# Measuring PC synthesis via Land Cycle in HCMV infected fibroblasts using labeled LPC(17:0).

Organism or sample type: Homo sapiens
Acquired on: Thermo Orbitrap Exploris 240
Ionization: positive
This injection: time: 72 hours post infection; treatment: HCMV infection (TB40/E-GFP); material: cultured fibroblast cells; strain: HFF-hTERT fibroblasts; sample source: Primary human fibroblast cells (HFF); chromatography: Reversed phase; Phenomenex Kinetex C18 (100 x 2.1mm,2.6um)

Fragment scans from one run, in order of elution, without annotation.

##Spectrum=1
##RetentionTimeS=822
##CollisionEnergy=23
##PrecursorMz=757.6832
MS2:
757.6831: 100; 503.1068: 6
429.0887: 5; 415.0365: 4
389.3390: 18; 369.3513: 1
359.0290: 3; 355.0699: 4
341.0181: 1; 299.0617: 8
281.0507: 3; 239.0949: 2
225.0428: 1; 221.0849: 1

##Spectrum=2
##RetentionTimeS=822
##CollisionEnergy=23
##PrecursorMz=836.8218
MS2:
651.5364: 15; 531.7533: 9
519.5810: 9; 259.1679: 10
259.1482: 9; 253.9733: 9
178.0140: 9; 137.0532: 8
102.1277: 100

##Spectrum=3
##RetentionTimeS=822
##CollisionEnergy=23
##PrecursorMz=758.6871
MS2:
758.6863: 100; 504.1084: 2
503.1061: 7; 430.0894: 3
429.0882: 9; 415.0367: 6
390.3426: 8; 389.3383: 9
359.0285: 6; 355.0699: 7
300.0621: 4; 299.0617: 16
281.0511: 5; 239.0949: 4

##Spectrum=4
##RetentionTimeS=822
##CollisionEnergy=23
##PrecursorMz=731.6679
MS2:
731.6739: 100; 715.1945: 4
363.3237: 30; 321.8302: 5
234.1202: 4; 184.0735: 12
179.8912: 3; 98.0487: 4

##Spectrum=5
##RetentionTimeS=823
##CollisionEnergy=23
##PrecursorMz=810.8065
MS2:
597.3887: 34; 390.4565: 32
354.3228: 29; 195.8917: 29
135.8583: 28; 135.0116: 29
125.9748: 25; 102.1279: 100

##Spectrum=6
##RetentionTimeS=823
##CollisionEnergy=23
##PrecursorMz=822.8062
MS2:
720.8398: 48; 592.8403: 59
549.4881: 100; 319.1718: 43
316.1841: 43; 307.3120: 47
178.0572: 46; 141.1853: 49
88.1122: 76

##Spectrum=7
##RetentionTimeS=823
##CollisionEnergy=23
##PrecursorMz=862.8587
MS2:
794.7265: 100; 580.5926: 98
389.3846: 71; 305.6916: 67
276.0944: 89; 181.0014: 69
134.1488: 74; 128.1152: 69
105.8783: 84; 95.0833: 72

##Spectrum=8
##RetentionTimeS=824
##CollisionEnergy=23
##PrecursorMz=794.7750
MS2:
423.2474: 93; 418.7824: 100
187.9665: 95; 88.9025: 92

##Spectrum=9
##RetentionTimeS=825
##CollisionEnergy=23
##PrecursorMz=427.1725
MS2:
427.1725: 100; 215.1024: 2
155.1432: 2

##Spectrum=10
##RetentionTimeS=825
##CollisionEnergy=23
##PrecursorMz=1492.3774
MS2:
758.6863: 89; 758.5974: 5
757.6833: 100; 688.7790: 3
630.9280: 3; 490.2091: 3
389.3395: 10; 361.9122: 3
219.9904: 3

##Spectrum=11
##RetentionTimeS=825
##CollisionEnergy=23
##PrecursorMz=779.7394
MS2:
202.0593: 100; 184.5544: 75
142.1786: 73; 117.7307: 75
83.7831: 88

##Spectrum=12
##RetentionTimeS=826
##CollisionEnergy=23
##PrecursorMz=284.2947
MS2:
284.2946: 100

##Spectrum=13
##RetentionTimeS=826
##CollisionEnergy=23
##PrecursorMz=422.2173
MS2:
179.6536: 93; 122.6984: 93
119.9157: 87; 115.4790: 91
71.6432: 95; 68.8739: 97
67.2010: 95; 66.6725: 91
53.1077: 100

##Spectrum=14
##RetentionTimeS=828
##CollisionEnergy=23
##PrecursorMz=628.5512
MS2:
549.5560: 87; 531.5945: 84
518.5865: 100; 513.0754: 86
294.1874: 82; 186.0963: 77
123.9547: 87

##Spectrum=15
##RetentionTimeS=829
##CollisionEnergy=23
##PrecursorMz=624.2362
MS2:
295.1028: 100; 244.2789: 51
133.0494: 57

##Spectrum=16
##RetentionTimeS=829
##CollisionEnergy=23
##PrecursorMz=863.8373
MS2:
607.6220: 36; 579.5917: 25
578.5850: 26; 456.5141: 12
311.2942: 36; 303.6907: 13
283.2626: 32; 103.1312: 19
102.1276: 100; 98.8731: 12

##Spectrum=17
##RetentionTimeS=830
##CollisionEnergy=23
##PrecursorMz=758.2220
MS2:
503.1067: 52; 429.0885: 68
415.0370: 37; 389.3389: 18
359.0284: 42; 355.0700: 42
341.0186: 8; 299.0617: 100
281.0514: 28; 239.0950: 19
221.0852: 17; 184.0739: 11
167.0558: 8; 149.0449: 11

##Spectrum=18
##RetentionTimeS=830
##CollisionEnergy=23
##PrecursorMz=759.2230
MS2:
504.1082: 68; 430.0878: 59
429.0892: 60; 416.0380: 49
415.0368: 48; 360.0291: 34
359.0274: 47; 356.0716: 36
355.0709: 42; 300.0626: 65
299.0619: 100; 281.0521: 49
221.0847: 35; 184.0734: 53

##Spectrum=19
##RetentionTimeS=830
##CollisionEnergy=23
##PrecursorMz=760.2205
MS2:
505.1046: 42; 504.1097: 16
431.0860: 38; 430.0887: 20
429.0883: 29; 417.0353: 19
415.0374: 20; 357.0690: 19
355.0703: 33; 301.0598: 21
300.0630: 26; 299.0614: 67
281.0518: 24; 184.0733: 100

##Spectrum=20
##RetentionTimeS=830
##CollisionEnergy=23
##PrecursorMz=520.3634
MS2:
376.8507: 50; 202.0657: 100
194.8365: 51; 74.0606: 51
62.9917: 49

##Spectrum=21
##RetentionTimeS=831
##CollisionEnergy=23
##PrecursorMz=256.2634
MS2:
256.2632: 100

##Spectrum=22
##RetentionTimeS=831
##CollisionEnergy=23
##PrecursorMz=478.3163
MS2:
334.1463: 84; 290.9691: 76
266.8607: 84; 232.1943: 98
226.8501: 83; 189.9125: 93
151.1696: 86; 69.9627: 100

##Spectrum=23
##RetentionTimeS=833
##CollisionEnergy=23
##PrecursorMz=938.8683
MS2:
938.8643: 28; 847.3650: 9
799.5559: 11; 793.2390: 9
591.1778: 9; 544.4758: 9
513.6131: 10; 262.8374: 9
251.2041: 9; 128.8778: 8
102.1277: 100

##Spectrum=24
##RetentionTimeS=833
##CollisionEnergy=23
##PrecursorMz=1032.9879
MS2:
980.8900: 98; 839.3110: 93
837.3556: 97; 813.0439: 100
754.6425: 90; 552.7781: 93
460.7893: 90; 340.1993: 96
326.1589: 86; 296.0618: 93
141.9460: 83; 118.0745: 91

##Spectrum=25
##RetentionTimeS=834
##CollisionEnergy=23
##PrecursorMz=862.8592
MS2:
862.8583: 100; 606.6158: 2
578.5845: 2; 454.3097: 1
283.2630: 1; 233.2385: 1
143.0547: 1; 102.1276: 3

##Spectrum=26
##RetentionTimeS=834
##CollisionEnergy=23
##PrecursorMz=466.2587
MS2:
427.7730: 94; 368.0130: 92
184.1348: 100

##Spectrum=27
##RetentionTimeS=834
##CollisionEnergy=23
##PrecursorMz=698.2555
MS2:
537.4882: 31; 509.4561: 29
481.4258: 25; 410.2685: 23
295.1033: 59; 239.0948: 52
237.7445: 24; 221.0840: 53
102.1277: 100; 88.1020: 23

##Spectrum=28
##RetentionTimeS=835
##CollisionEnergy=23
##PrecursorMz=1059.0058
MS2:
899.0608: 100; 590.3497: 85
399.8506: 82; 214.2169: 91
153.0494: 82

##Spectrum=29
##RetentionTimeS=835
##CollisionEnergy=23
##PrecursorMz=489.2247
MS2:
489.2249: 100; 433.2511: 2
377.1875: 2; 347.7872: 1
255.0254: 1; 146.9655: 1
142.8710: 1

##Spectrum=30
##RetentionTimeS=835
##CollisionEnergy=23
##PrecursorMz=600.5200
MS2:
378.9661: 79; 195.8660: 89
133.0859: 95; 117.0594: 86
75.0333: 81; 72.9997: 100

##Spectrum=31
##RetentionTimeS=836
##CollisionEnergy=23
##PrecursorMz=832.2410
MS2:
503.1075: 10; 452.3161: 8
429.0894: 19; 415.0367: 14
359.0295: 13; 355.0699: 100
338.8322: 7; 319.0237: 7
299.0623: 27; 281.0512: 14
239.0946: 9; 221.0843: 12
192.1667: 7

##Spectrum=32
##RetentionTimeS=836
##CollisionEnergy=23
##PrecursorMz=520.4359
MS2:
470.9374: 88; 399.1174: 92
208.8400: 90; 145.1781: 96
130.1031: 94; 84.8882: 100
62.0746: 93

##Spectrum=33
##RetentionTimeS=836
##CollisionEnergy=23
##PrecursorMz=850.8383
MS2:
833.4308: 11; 782.5740: 12
711.9023: 12; 578.5216: 13
577.5173: 100; 551.5010: 56
269.7147: 10; 224.7611: 11
202.0886: 20; 112.0676: 12
102.1276: 47

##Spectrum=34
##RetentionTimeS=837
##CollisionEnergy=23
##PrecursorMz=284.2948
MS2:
284.2945: 100

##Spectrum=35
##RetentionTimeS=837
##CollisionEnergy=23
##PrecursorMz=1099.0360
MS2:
821.5432: 91; 649.4894: 96
593.4290: 85; 574.0315: 92
434.0614: 80; 379.3451: 100
247.9276: 91; 166.8013: 85

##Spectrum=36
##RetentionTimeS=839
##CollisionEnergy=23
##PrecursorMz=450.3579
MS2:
434.0665: 92; 248.9202: 76
234.0462: 100; 134.8408: 78
130.0439: 91; 82.0284: 86
69.9353: 84

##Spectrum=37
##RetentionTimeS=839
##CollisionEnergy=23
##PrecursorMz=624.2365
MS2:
408.7971: 92; 285.2993: 91
262.7785: 90; 127.9596: 100
82.0161: 95

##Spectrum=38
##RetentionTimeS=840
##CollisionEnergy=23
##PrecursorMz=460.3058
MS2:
440.0895: 100; 356.0754: 85
140.0749: 90; 111.0069: 89

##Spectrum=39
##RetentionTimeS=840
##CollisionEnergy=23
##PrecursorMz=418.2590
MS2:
402.0725: 76; 349.3625: 98
335.7737: 100; 200.8711: 88
136.0864: 83; 123.1199: 93

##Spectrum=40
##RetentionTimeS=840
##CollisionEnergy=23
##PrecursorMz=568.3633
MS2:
549.2709: 38; 503.4606: 37
483.2719: 100; 479.7576: 41
447.0198: 42; 361.0270: 44
251.7744: 40; 224.8187: 42
181.2312: 37; 142.8352: 34
82.0451: 43; 62.9917: 37

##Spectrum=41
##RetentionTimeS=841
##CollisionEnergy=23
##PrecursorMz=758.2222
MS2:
503.1071: 53; 429.0881: 51
415.0362: 31; 359.0282: 29
355.0699: 38; 341.0187: 10
299.0618: 100; 295.1034: 7
281.0511: 27; 239.0948: 18
225.0431: 8; 221.0844: 19
184.0735: 8; 149.0452: 11

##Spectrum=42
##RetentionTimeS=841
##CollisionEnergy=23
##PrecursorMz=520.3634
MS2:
354.8284: 92; 338.8051: 99
191.0439: 91; 184.9549: 100
171.1553: 85; 69.9087: 78
62.9476: 82

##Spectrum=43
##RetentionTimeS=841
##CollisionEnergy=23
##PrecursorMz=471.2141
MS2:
471.2140: 100; 260.9852: 4
237.1335: 4; 178.1000: 3
117.8624: 3; 117.1327: 3
111.8729: 3; 85.8733: 3

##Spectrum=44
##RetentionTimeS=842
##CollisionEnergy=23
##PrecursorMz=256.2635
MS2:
256.2633: 100; 256.1856: 1

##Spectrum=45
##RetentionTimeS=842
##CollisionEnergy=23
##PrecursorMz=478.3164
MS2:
458.4896: 71; 417.3340: 68
238.8965: 84; 217.2774: 71
139.0793: 100; 135.0039: 77
74.0474: 72; 72.8861: 74

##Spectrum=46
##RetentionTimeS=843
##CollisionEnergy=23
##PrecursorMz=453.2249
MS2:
453.2242: 100; 309.9949: 3
254.0850: 3; 183.1741: 8
155.1430: 5; 151.8075: 3
140.1467: 3; 81.9938: 4
81.0698: 5

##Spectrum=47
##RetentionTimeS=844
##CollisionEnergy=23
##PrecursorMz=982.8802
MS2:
982.8853: 100; 952.4423: 13
562.5371: 13; 559.4890: 12
284.7859: 12; 226.9708: 12
186.2044: 10; 147.8345: 11
127.9970: 12

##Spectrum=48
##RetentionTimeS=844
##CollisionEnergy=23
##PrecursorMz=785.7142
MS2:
785.7136: 100; 449.1068: 2
429.1513: 2; 422.1719: 2
417.3684: 3; 404.3465: 2
244.8211: 2; 184.0735: 4
128.8330: 2

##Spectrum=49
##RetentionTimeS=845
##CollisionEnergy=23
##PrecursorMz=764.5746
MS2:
723.4852: 5; 663.4532: 19
607.3934: 14; 566.3184: 4
349.8558: 5; 301.1194: 5
224.2551: 5; 153.8402: 4
102.1277: 100

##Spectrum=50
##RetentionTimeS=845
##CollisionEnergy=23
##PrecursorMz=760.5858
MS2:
505.1058: 42; 431.0860: 54
429.0889: 36; 417.0344: 29
391.3538: 40; 361.0264: 31
357.0689: 33; 356.0707: 27
355.0698: 26; 301.0594: 48
300.0620: 41; 299.0616: 100
281.0513: 25; 184.0734: 93

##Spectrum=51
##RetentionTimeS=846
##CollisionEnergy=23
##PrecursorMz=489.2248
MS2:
489.2253: 100; 433.2510: 3
377.1887: 2; 361.1966: 1
315.7861: 1; 268.1214: 1
119.1624: 1; 64.9509: 1

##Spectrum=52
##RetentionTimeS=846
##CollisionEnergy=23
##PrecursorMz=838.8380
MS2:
762.2209: 27; 729.3571: 27
653.5489: 26; 482.7167: 28
272.2647: 21; 262.8779: 27
236.9576: 28; 213.2169: 23
192.1810: 22; 102.1280: 100

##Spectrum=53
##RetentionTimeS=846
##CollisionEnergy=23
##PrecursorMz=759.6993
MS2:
759.6992: 100; 505.1061: 5
504.1084: 8; 430.0892: 6
429.0872: 6; 415.0367: 5
391.3547: 25; 360.0295: 4
359.0279: 6; 355.0690: 5
300.0625: 7; 299.0615: 17
281.0515: 5; 239.0953: 4

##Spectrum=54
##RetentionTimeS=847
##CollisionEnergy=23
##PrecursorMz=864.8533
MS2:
864.8635: 100; 771.1282: 12
667.9194: 10; 528.1053: 11
514.7487: 11; 498.1715: 10
383.4510: 10; 236.1591: 12
187.8616: 10; 102.1276: 89

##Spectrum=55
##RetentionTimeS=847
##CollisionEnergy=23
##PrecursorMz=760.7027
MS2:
760.7025: 100; 505.1055: 6
431.0882: 4; 417.0342: 5
392.3580: 11; 391.3554: 13
357.0678: 4; 356.0727: 3
355.0707: 4; 301.0600: 6
300.0633: 4; 299.0612: 10
281.0509: 6; 184.0732: 19

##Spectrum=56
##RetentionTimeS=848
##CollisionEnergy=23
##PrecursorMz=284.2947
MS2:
284.2946: 100

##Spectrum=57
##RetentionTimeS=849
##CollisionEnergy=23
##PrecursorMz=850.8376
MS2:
577.5173: 100; 551.5031: 45
527.6057: 12; 444.3935: 10
209.1554: 11; 195.1219: 10
114.0414: 11; 113.8461: 12
108.9989: 10; 102.8526: 10

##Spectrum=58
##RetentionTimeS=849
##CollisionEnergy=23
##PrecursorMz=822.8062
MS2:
549.4850: 100; 326.6627: 67
125.8271: 66; 116.0887: 64

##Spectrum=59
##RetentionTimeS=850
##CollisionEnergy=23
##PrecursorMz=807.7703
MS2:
464.4930: 100; 456.3318: 92
411.6550: 79; 306.0770: 92
274.1002: 76; 173.1980: 89
131.0225: 91; 129.9215: 84

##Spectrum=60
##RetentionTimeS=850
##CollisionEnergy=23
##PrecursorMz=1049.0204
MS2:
858.7678: 83; 803.3749: 95
718.9583: 99; 655.7724: 100
447.2535: 93; 383.2612: 94
308.9469: 92
